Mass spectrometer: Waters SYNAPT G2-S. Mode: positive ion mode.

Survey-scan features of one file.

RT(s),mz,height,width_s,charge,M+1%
773,915.514,5.7e2,14,1,62
773,715.489,5.5e2,10,-,-
773,777.561,5.4e2,13,-,-
773,834.550,4.9e2,12,-,-
773,849.614,4.9e2,17,-,-
773,888.507,4.7e2,14,-,-
773,794.542,4.3e2,9,-,-
773,605.485,4.2e2,17,-,-
773,829.687,4.1e2,7,-,-
773,839.656,4.1e2,17,-,-
773,658.510,3.9e2,30,-,-
773,845.661,3.8e2,12,-,-
773,893.699,3.7e2,27,-,-
774,815.653,1.5e3,14,-,-
774,771.472,9.9e2,10,1,51
774,1040.779,9.5e2,18,1,64
774,827.654,6.8e2,13,1,55
774,842.670,6.5e2,18,-,-
774,863.636,5.7e2,20,1,56
774,745.593,4.5e2,13,1,58
774,635.463,4.4e2,27,-,-
774,759.586,4.2e2,7,-,-
774,789.648,4.2e2,9,-,-
776,755.497,1.8e3,13,-,-
776,789.634,1.3e3,13,1,48
776,184.073,1.2e3,11,-,-
776,516.425,1.1e3,11,1,32
776,882.559,1.1e3,16,1,51
776,801.636,9.0e2,15,1,71
776,510.327,8.8e2,6,-,-
776,898.533,8.7e2,14,1,91
776,794.720,8.7e2,17,-,-
776,761.572,8.4e2,16,-,-
776,832.241,7.2e2,21,1,61
776,649.479,6.9e2,13,1,50
776,775.622,6.6e2,22,-,-
776,813.640,5.8e2,13,1,82
776,768.706,5.4e2,14,-,-
776,792.708,5.3e2,19,-,-
776,905.685,5.2e2,16,-,-
776,701.528,5.2e2,31,-,-
776,825.698,5.0e2,14,-,-
776,783.574,5.0e2,13,-,-
776,915.526,4.8e2,14,1,73
776,793.709,4.8e2,13,-,-
776,662.497,4.5e2,11,-,-
776,482.406,4.5e2,7,-,-
776,393.296,4.2e2,13,-,-
776,828.650,3.9e2,9,-,-
776,484.254,3.7e2,12,-,-
776,861.683,3.7e2,11,-,-
777,888.499,7.6e2,9,1,45
777,898.786,7.0e2,11,-,-
777,970.739,6.6e2,13,1,83
777,747.556,6.3e2,22,-,-
777,867.686,5.8e2,26,-,-
777,789.593,5.4e2,14,-,-
777,727.543,4.7e2,11,-,-
777,865.675,4.5e2,34,-,-
777,773.602,4.4e2,13,-,-
777,731.515,4.2e2,13,-,-
777,759.550,4.2e2,8,-,-
778,919.700,8.0e2,5,-,-
778,556.405,7.9e2,15,1,47
778,689.488,7.5e2,11,1,33
778,870.660,4.5e2,14,-,-
778,794.658,4.2e2,13,-,-
778,698.592,4.1e2,12,-,-
778,664.509,4.0e2,14,-,-
779,696.648,1.9e3,10,1,40
779,996.757,1.7e3,11,1,67
779,833.552,1.2e3,13,-,-
779,489.209,8.8e2,43,1,33
779,899.548,8.5e2,14,-,-
779,787.585,6.1e2,20,-,-
779,601.431,5.7e2,21,-,-
779,792.673,4.5e2,13,-,-
779,694.551,4.4e2,14,-,-
779,517.336,3.8e2,17,-,-
780,269.101,5.8e2,16,-,-
780,927.708,4.8e2,8,-,-
781,952.731,1.1e3,7,1,49
781,926.713,7.8e2,11,1,62
781,309.279,4.5e2,46,-,-
781,308.207,3.7e2,69,-,-
782,565.385,8.0e3,5,1,31
782,549.411,3.3e3,5,1,33
782,355.284,1.3e3,5,-,-
782,187.144,5.4e2,9,-,-
782,172.094,4.9e2,6,-,-
782,483.218,4.7e2,5,-,-
782,793.532,4.2e2,14,-,-
783,544.456,1.9e3,5,1,33
783,124.087,1.6e3,7,-,-
783,131.064,1.2e3,10,-,-
783,439.193,6.1e2,21,-,-
783,383.315,4.5e2,16,-,-
783,335.167,4.4e2,11,-,-
784,255.219,3.5e3,4,-,-
784,122.071,1.0e3,4,-,-
784,150.112,8.7e2,5,-,-
784,230.140,5.6e2,6,-,-
784,149.074,3.9e2,8,-,-
785,194.117,8.0e2,7,-,-
785,189.114,4.1e2,11,-,-
786,139.988,6.5e3,4,-,-
786,141.959,6.1e3,4,-,-
786,113.964,5.7e3,23,-,-
786,100.957,3.8e3,3,-,-
786,160.964,2.3e3,4,-,-
786,122.964,2.0e3,3,-,-
786,144.982,6.5e2,5,-,-
787,125.986,4.7e3,4,-,-
787,144.992,3.9e3,12,-,-
787,248.913,9.1e2,4,-,-
787,105.954,4.4e2,85,-,-
790,985.540,6.0e3,7,-,-
790,1040.128,5.7e3,6,3,137
790,1036.792,5.5e3,7,-,-
790,984.802,5.0e3,5,-,-
790,1039.512,4.7e3,6,-,-
792,1036.900,8.5e3,6,-,-
792,1040.235,7.8e3,6,-,-
792,984.751,7.6e3,6,1,83
792,982.276,7.3e3,6,-,-
792,985.487,7.0e3,6,-,-
792,982.381,6.5e3,5,-,-
792,1100.191,6.2e3,8,-,-
792,1036.846,6.0e3,8,-,-
792,985.591,6.0e3,5,-,-
792,1101.242,5.5e3,6,-,-
792,985.803,5.3e3,8,-,-
792,936.312,5.2e3,6,-,-
792,1169.255,4.4e3,7,-,-
792,984.910,4.3e3,5,-,-
793,985.958,7.4e3,5,-,-
793,1100.835,6.0e3,7,-,-
794,1170.269,8.6e3,6,-,-
794,1169.194,6.4e3,8,-,-
796,139.988,8.2e2,14,-,-
802,247.893,4.7e2,18,-,-
802,142.966,4.7e2,21,-,-
802,171.149,4.6e2,8,-,-
802,117.935,4.4e2,29,-,-
803,276.885,6.1e2,18,-,-
804,159.957,1.9e3,39,-,-
804,126.971,6.8e2,21,-,-
804,322.890,4.5e2,14,-,-
804,116.951,4.4e2,23,-,-
805,115.966,6.1e2,14,-,-
805,138.960,5.3e2,11,-,-
805,158.961,4.8e2,31,-,-
806,137.988,1.8e3,31,-,-
810,173.983,5.0e2,18,-,-
811,112.956,4.6e2,21,-,-
811,206.916,4.0e2,10,-,-
813,130.966,5.8e2,17,-,-
813,237.933,4.0e2,20,-,-
815,144.102,3.8e2,4,-,-
816,144.036,5.6e2,17,-,-
816,209.939,4.8e2,36,-,-
818,173.983,4.1e2,22,-,-
819,131.962,4.6e2,8,-,-
821,195.912,6.8e2,44,-,-
825,106.992,6.0e2,14,-,-
825,204.949,4.3e2,10,-,-
826,163.041,5.0e2,30,-,-
830,180.985,4.1e2,14,-,-
836,144.035,4.7e2,40,-,-
847,194.954,6.4e2,18,-,-
854,125.986,3.9e2,14,-,-
856,207.986,5.1e2,17,-,-
889,194.952,5.1e2,7,-,-
889,138.964,4.7e2,8,-,-
